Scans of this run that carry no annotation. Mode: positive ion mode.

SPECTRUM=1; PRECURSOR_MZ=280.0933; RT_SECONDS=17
mz,Abundance
104.107,10
164.930,100
186.914,9
214.005,3
221.022,13

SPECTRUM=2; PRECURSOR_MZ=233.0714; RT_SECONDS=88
mz,Abundance
84.959,47
95.086,30
158.928,81
193.947,36
194.948,42
198.932,100
212.922,54
216.944,56
230.928,40

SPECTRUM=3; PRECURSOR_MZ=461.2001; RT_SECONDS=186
mz,Abundance
84.045,2
129.102,3
359.868,2
428.852,3
459.183,25
461.200,100

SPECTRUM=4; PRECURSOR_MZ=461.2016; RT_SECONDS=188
mz,Abundance
110.071,3
446.862,4
459.184,37
461.200,100

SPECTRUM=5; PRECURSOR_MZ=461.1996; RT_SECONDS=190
mz,Abundance
102.095,4
368.869,5
459.183,15
461.200,100

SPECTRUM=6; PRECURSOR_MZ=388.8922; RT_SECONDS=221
mz,Abundance
102.091,7
178.121,15
202.109,6
205.133,100
206.136,14
246.156,6
292.904,7
306.898,6
308.910,6
310.914,8
329.897,5
334.858,6
336.924,6
350.857,7
368.887,7
370.877,13

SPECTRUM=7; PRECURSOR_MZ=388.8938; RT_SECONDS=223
mz,Abundance
123.118,4
178.122,20
179.125,6
205.132,100
206.134,13
207.142,4
292.906,7
318.900,4
352.869,4
370.884,10
386.897,5

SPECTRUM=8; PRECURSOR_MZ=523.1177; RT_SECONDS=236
mz,Abundance
70.067,8
86.097,55
110.072,100
129.104,10
131.083,12
143.118,17
155.082,36
157.134,19
159.077,25
171.113,15
175.120,24
181.109,11
186.088,14
187.073,23
195.088,14
201.123,16
209.104,26
226.121,19
251.153,22
254.153,13
258.110,25
266.127,9
266.161,15
272.163,10
286.140,51
287.143,12
288.209,9
298.141,9
316.145,10
337.200,8
357.180,17
371.193,10
416.297,13
437.774,10
481.208,13
494.242,9

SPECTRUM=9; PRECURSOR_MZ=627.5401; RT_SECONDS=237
mz,Abundance
86.095,31
110.072,38
129.103,13
131.085,9
143.119,30
155.083,25
157.136,12
159.078,24
171.113,16
175.120,16
185.129,15
187.074,18
209.106,8
226.119,25
258.109,19
266.164,8
272.160,11
286.142,29
300.157,15
357.181,15
366.179,8
371.191,9
381.231,12
437.776,12
442.267,10
538.805,19
539.305,8
542.009,12
553.360,17
595.355,11
595.846,13
609.258,9
624.037,100
624.395,24
625.038,17
625.396,13

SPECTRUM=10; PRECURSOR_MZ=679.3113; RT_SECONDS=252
mz,Abundance
86.096,4
110.072,3
120.082,4
129.101,7
548.784,4
677.309,3
679.315,100

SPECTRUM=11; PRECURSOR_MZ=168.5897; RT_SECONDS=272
mz,Abundance
84.960,100
102.971,35
120.982,8
133.981,7
134.973,6
142.985,11
144.982,6

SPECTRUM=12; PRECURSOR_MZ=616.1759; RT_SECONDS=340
mz,Abundance
290.925,1
331.953,1
349.968,1
351.966,1
393.973,1
413.980,1
415.976,2
455.986,1
475.988,3
477.981,2
498.142,1
540.006,6
543.154,2
555.168,2
556.163,1
557.162,32
558.017,3
558.168,11
559.164,3
614.182,7
616.178,100

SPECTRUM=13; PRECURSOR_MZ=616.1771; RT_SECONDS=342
mz,Abundance
437.194,1
498.152,1
540.007,1
543.148,1
555.172,2
556.172,1
557.164,27
558.032,1
558.167,11
559.172,2
614.182,7
616.178,100

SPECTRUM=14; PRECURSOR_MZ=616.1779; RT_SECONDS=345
mz,Abundance
498.151,1
555.170,3
556.172,1
557.164,35
558.167,13
559.168,3
614.182,7
616.177,100

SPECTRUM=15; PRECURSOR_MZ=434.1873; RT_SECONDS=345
mz,Abundance
91.056,3
98.977,3
107.086,17
111.046,3
116.988,3
119.086,100
120.026,3
120.090,9
124.992,5
129.054,4
133.064,16
133.101,3
135.081,44
136.084,4
143.003,9
144.027,6
153.032,12
161.013,5
161.096,6
166.040,16
175.045,14
178.059,5
185.012,8
203.023,9
221.035,4
233.078,14
236.090,5
242.081,3
245.095,3
257.036,7
273.027,3
275.042,3
300.118,4
303.122,11
355.105,4
391.108,3

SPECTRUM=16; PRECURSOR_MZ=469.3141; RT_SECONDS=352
mz,Abundance
104.108,3
171.062,3
184.075,16
215.089,9
217.107,2
259.117,54
260.120,5
261.132,4
423.171,2
469.316,100

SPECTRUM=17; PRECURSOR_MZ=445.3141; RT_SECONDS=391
mz,Abundance
184.074,1
228.977,1
365.144,1
383.156,1
401.168,3
419.176,11
420.179,3
437.131,1
437.188,7
438.195,1
445.314,100

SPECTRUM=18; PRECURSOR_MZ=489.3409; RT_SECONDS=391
mz,Abundance
102.090,2
104.107,2
184.074,3
269.250,6
365.149,2
383.158,6
401.167,12
402.167,2
403.171,3
418.148,1
419.179,58
420.133,1
420.183,10
421.181,5
424.181,1
437.190,42
438.191,8
439.184,2
442.193,6
443.193,2
451.221,1
460.208,1
478.322,2
489.340,100

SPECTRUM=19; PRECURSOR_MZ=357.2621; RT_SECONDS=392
mz,Abundance
180.963,6
184.072,6
255.231,18
256.241,7
262.913,5
331.214,5
357.262,100

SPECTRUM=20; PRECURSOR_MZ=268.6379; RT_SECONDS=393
mz,Abundance
104.107,71
112.994,16
118.922,15
125.000,15
131.002,32
136.931,68
139.031,21
154.944,81
162.948,17
172.953,65
180.958,41
184.075,100
190.966,37
195.948,14
198.969,43
206.938,13
210.970,19
213.957,22
216.981,43
228.979,22
246.986,13
258.042,15

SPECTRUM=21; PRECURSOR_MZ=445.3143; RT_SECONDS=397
mz,Abundance
85.024,2
262.918,2
341.177,2
383.157,5
401.173,11
402.175,2
419.177,45
420.183,7
437.192,27
438.193,7
445.314,100

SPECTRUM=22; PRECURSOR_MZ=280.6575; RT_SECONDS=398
mz,Abundance
86.095,10
102.925,4
104.106,34
112.990,8
118.921,12
121.102,5
125.001,15
131.002,9
136.932,83
139.032,11
149.010,10
154.943,100
162.948,9
167.024,7
172.953,90
180.957,12
184.075,49
190.964,61
192.960,8
198.969,23
210.968,24
216.981,24
228.979,48
230.993,8
232.968,5
240.099,5
246.990,15

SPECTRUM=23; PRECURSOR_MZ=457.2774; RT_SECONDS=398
mz,Abundance
417.239,19
433.201,5
457.278,100

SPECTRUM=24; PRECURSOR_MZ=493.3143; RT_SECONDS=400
mz,Abundance
104.107,8
184.075,47
185.074,8
283.260,10
401.161,6
403.163,6
419.181,13
420.186,5
421.177,9
437.187,16
438.191,5
439.195,7
441.193,4
442.178,5
447.249,12
490.353,4
493.313,100

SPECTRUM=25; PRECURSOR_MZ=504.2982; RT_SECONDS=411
mz,Abundance
102.092,9
142.083,2
283.265,100
284.268,23
285.273,3
341.307,2
380.315,6
381.314,2
504.297,25

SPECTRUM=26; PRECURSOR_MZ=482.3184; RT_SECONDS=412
mz,Abundance
164.129,2
244.085,3
283.264,100
284.268,21
285.275,3
341.306,17
342.310,5
482.316,4

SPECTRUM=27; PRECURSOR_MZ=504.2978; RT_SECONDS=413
mz,Abundance
102.091,8
206.067,2
283.264,100
284.269,24
285.269,3
341.304,6
380.315,6
381.318,2
415.182,2
433.193,2
461.262,3
473.197,6
474.202,2
504.296,22

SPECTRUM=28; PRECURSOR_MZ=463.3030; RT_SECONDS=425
mz,Abundance
156.077,2
186.090,3
337.165,2
377.191,2
401.174,2
415.182,9
416.191,3
433.193,10
437.189,3
451.205,4
463.304,100

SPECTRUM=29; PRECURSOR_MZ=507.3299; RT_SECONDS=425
mz,Abundance
120.969,2
155.010,2
176.994,2
195.005,5
309.280,9
311.295,11
312.299,2
336.327,3
341.306,10
342.312,5
367.322,14
381.299,2
443.256,5
444.246,2
461.265,37
462.267,19
463.276,3
504.309,5
504.421,3
505.276,2
507.330,100

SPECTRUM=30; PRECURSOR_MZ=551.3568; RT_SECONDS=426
mz,Abundance
104.109,3
184.075,11
207.998,6
341.307,8
367.320,4
443.252,5
445.259,3
461.271,10
475.213,2
489.291,7
548.299,4
549.301,3
549.366,3
551.356,100

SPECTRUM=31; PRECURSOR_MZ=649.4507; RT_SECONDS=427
mz,Abundance
104.106,1
184.074,14
509.386,1
618.166,2
633.184,3
634.187,1
647.200,5
647.692,5
649.451,100

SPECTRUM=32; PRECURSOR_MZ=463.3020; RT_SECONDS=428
mz,Abundance
184.074,7
283.264,8
294.314,12
312.328,6
415.190,8
433.197,11
434.202,5
463.305,100

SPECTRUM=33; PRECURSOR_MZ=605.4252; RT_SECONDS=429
mz,Abundance
104.107,13
180.958,2
184.072,5
254.995,1
341.309,4
342.312,3
447.213,1
465.227,2
477.224,4
487.285,2
495.245,2
503.245,2
506.293,4
534.254,2
562.319,5
603.350,2
605.424,100

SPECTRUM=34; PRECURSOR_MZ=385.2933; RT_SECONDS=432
mz,Abundance
95.086,3
123.115,3
125.005,3
184.073,3
283.264,100
284.264,21
324.332,4
385.293,65

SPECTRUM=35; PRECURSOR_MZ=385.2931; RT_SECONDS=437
mz,Abundance
184.076,4
283.265,27
284.266,5
373.228,4
385.294,100

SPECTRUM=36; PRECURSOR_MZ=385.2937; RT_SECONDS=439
mz,Abundance
171.119,5
283.264,40
284.267,7
297.281,5
385.294,100

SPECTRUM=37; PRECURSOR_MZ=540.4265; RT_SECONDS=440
mz,Abundance
81.071,5
102.091,7
104.107,15
123.117,16
124.119,3
124.998,4
184.075,55
185.077,3
258.114,3
283.266,32
284.267,7
300.294,4
340.323,100
341.325,24
342.333,3
355.316,3
366.338,6
367.339,3
511.201,3
520.379,2
521.387,2
529.218,5
538.389,14
540.429,33

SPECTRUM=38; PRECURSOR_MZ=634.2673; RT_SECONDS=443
mz,Abundance
142.939,6
184.075,11
204.031,13
311.295,100
312.300,26
313.304,3
368.353,14
369.361,6
510.284,39
511.290,10
512.294,5
634.265,44

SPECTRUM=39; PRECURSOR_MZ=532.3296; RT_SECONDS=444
mz,Abundance
102.092,16
146.119,3
146.972,3
311.296,100
312.299,26
313.302,3
408.351,11
409.347,3
419.842,3
463.217,3
532.329,35

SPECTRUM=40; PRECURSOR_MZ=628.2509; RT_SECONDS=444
mz,Abundance
104.106,3
184.074,8
311.296,100
312.299,28
341.236,7
359.248,11
360.248,3
377.255,4
424.314,10
504.216,3
504.269,46
505.267,11
506.269,3
522.277,16
523.279,7
532.329,24
533.336,5
540.283,4
625.040,5
628.247,11

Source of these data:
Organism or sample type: Mus musculus
Instrument: impact
Preparation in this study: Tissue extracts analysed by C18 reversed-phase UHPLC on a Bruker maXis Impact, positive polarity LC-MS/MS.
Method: C18 RP-UHPLC positive maXis Impact
Treatment: Trichomonas colonization
Material: cervix
